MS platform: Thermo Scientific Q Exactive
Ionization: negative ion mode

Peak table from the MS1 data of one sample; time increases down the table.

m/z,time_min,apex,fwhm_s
281.141,2.36,1.5e5,4
271.228,2.36,1.5e5,4
233.012,2.36,1.2e5,6
487.342,2.36,1.1e5,4
303.606,2.37,7.1e5,6
71.013,2.37,2.4e5,12
107.036,2.37,2.2e5,2
327.253,2.37,1.4e5,2
192.584,2.37,2.9e5,9
256.102,2.37,2.8e5,6
96.960,2.37,2.0e5,18
162.940,2.37,1.6e5,10
279.008,2.37,1.3e5,4
237.186,2.37,1.1e5,4
280.138,2.38,6.4e5,5
300.205,2.38,4.3e5,5
328.162,2.38,3.8e5,7
313.239,2.38,1.6e5,7
655.421,2.38,2.1e5,8
175.124,2.38,1.8e5,74
193.080,2.38,1.6e5,8
289.616,2.39,6.4e5,6
249.150,2.39,2.3e5,5
343.227,2.39,2.2e5,6
680.320,2.39,1.5e5,6
163.040,2.39,1.4e5,6
578.246,2.39,1.3e5,5
124.984,2.39,3.7e5,14
199.090,2.40,7.5e5,11
255.360,2.40,6.2e5,3
223.170,2.40,5.3e5,5
272.169,2.40,2.0e5,4
399.187,2.40,1.8e5,6
287.222,2.40,1.3e5,5
302.617,2.40,1.2e5,7
327.959,2.40,1.1e5,3
595.272,2.40,1.1e5,5
225.186,2.40,2.7e5,5
679.317,2.40,2.6e5,7
656.425,2.40,1.1e5,10
258.153,2.41,6.5e5,5
385.172,2.41,3.5e5,8
185.576,2.41,2.2e5,10
149.024,2.41,1.4e5,6
196.370,2.41,1.2e5,5
123.989,2.41,1.2e5,13
213.186,2.42,9.3e5,5
697.290,2.42,6.8e5,7
545.315,2.42,2.4e5,6
356.172,2.42,1.6e5,6
319.228,2.42,1.5e5,11
341.004,2.42,1.1e5,9
293.176,2.43,8.9e5,5
482.957,2.43,1.1e5,6
193.123,2.44,5.2e5,5
341.170,2.44,5.0e5,6
401.200,2.44,1.6e5,6
329.170,2.44,1.6e5,6
436.977,2.44,1.3e5,6
149.133,2.44,1.1e5,4
371.156,2.44,3.0e5,6
291.124,2.44,2.9e5,5
468.941,2.44,1.5e5,7
470.938,2.44,1.5e5,6
518.915,2.44,1.1e5,6
699.293,2.44,1.1e5,7
323.622,2.45,3.8e5,5
420.965,2.45,2.6e5,7
484.954,2.45,1.1e5,8
234.158,2.45,2.8e5,7
456.922,2.45,2.0e5,6
270.215,2.45,1.9e5,6
186.072,2.45,1.3e5,8
197.155,2.46,2.7e5,8
334.162,2.46,1.7e5,6
394.904,2.46,1.2e5,7
190.949,2.46,1.2e5,6
178.067,2.46,8.2e5,9
454.926,2.46,1.9e5,6
188.951,2.46,1.6e5,5
408.946,2.46,1.3e5,7
221.082,2.46,1.1e5,5
406.949,2.47,1.5e5,7
240.106,2.47,3.7e5,5
434.980,2.47,1.4e5,7
387.239,2.47,1.3e5,6
485.249,2.47,1.3e5,6
585.328,2.47,1.3e5,10
313.181,2.47,1.3e5,5
387.004,2.47,1.1e5,6
531.299,2.48,2.1e5,9
422.962,2.48,2.0e5,7
357.101,2.48,1.8e5,5
357.140,2.48,1.7e5,7
418.968,2.48,1.5e5,7
327.154,2.48,3.3e5,6
415.321,2.48,1.1e5,5
185.154,2.49,7.9e5,6
250.145,2.49,6.0e5,9
299.259,2.50,7.0e5,7
255.197,2.50,1.4e5,4
335.152,2.50,2.5e5,6
327.175,2.50,1.4e5,4
444.249,2.50,1.1e5,7
257.176,2.51,5.4e5,5
230.122,2.51,3.2e5,5
122.024,2.51,1.6e5,3
925.514,2.51,1.4e5,5
387.097,2.51,1.3e5,12
923.504,2.51,5.1e5,5
474.256,2.51,1.6e5,4
295.228,2.52,2.5e5,10
83.025,2.52,8.5e5,1
107.036,2.52,1.5e5,3
274.048,2.52,1.5e5,4
123.056,2.52,1.3e5,5
264.138,2.53,1.6e5,3
242.176,2.53,1.3e5,4
274.099,2.53,1.3e5,3
219.175,2.53,6.1e5,5
396.348,2.53,5.1e5,5
297.614,2.53,2.5e5,8
263.130,2.53,1.9e5,4
122.025,2.53,1.6e5,3
517.337,2.53,1.5e5,8
147.012,2.53,1.4e5,13
491.184,2.53,1.4e5,5
253.087,2.53,1.4e5,4
389.175,2.53,1.2e5,3
329.086,2.53,1.2e5,4
269.610,2.54,2.6e5,3
120.017,2.54,1.4e5,20
293.139,2.54,1.4e5,9
276.029,2.54,1.4e5,6
376.073,2.54,1.3e5,2
84.009,2.54,1.3e5,14
316.122,2.54,1.2e5,3
251.148,2.54,1.1e5,8
151.043,2.54,1.1e5,11
247.170,2.54,6.7e5,6
169.123,2.54,2.4e5,6
448.241,2.54,2.1e5,4
82.030,2.54,1.7e5,7
159.066,2.54,1.5e5,8
283.191,2.54,1.4e5,2
279.197,2.54,1.3e5,4
248.973,2.54,1.3e5,10
136.991,2.54,1.3e5,7
156.111,2.54,1.2e5,2
283.080,2.55,9.3e5,6
314.078,2.55,9.1e5,6
402.020,2.55,8.1e5,7
315.075,2.55,6.0e5,6
166.040,2.55,4.7e5,8
86.025,2.55,4.2e5,38
115.921,2.55,4.0e5,17
297.047,2.55,3.8e5,11
329.154,2.55,3.0e5,5
167.038,2.55,2.6e5,10
924.507,2.55,2.6e5,6
88.004,2.55,2.6e5,7
130.944,2.55,2.4e5,5
357.150,2.55,1.9e5,5
448.041,2.55,1.9e5,2
113.025,2.55,1.8e5,5
241.181,2.55,1.8e5,4
166.044,2.55,1.6e5,9
118.041,2.55,1.6e5,13
93.001,2.55,1.4e5,5
183.139,2.55,1.3e5,9
345.185,2.55,1.2e5,4
222.158,2.55,1.2e5,4
231.160,2.55,1.1e5,3
115.076,2.55,9.1e5,13
445.353,2.55,5.8e5,5
216.106,2.55,5.1e5,4
149.009,2.55,4.1e5,13
188.035,2.55,3.2e5,8
359.165,2.55,2.9e5,4
405.208,2.55,2.1e5,4
315.196,2.55,2.1e5,10
114.020,2.55,2.1e5,14
159.103,2.55,1.9e5,6
500.140,2.55,1.8e5,3
542.242,2.55,1.8e5,2
222.091,2.55,1.7e5,4
263.165,2.55,1.5e5,3
219.139,2.55,1.5e5,3
185.118,2.55,1.4e5,3
429.337,2.55,1.4e5,2
229.144,2.55,1.3e5,6
269.118,2.55,1.3e5,4
234.098,2.55,1.2e5,3
417.041,2.56,6.2e5,5
165.894,2.56,4.1e5,2
443.247,2.56,3.9e5,9
246.992,2.56,3.8e5,2
362.267,2.56,2.2e5,2
164.035,2.56,1.9e5,9
166.062,2.56,1.5e5,3
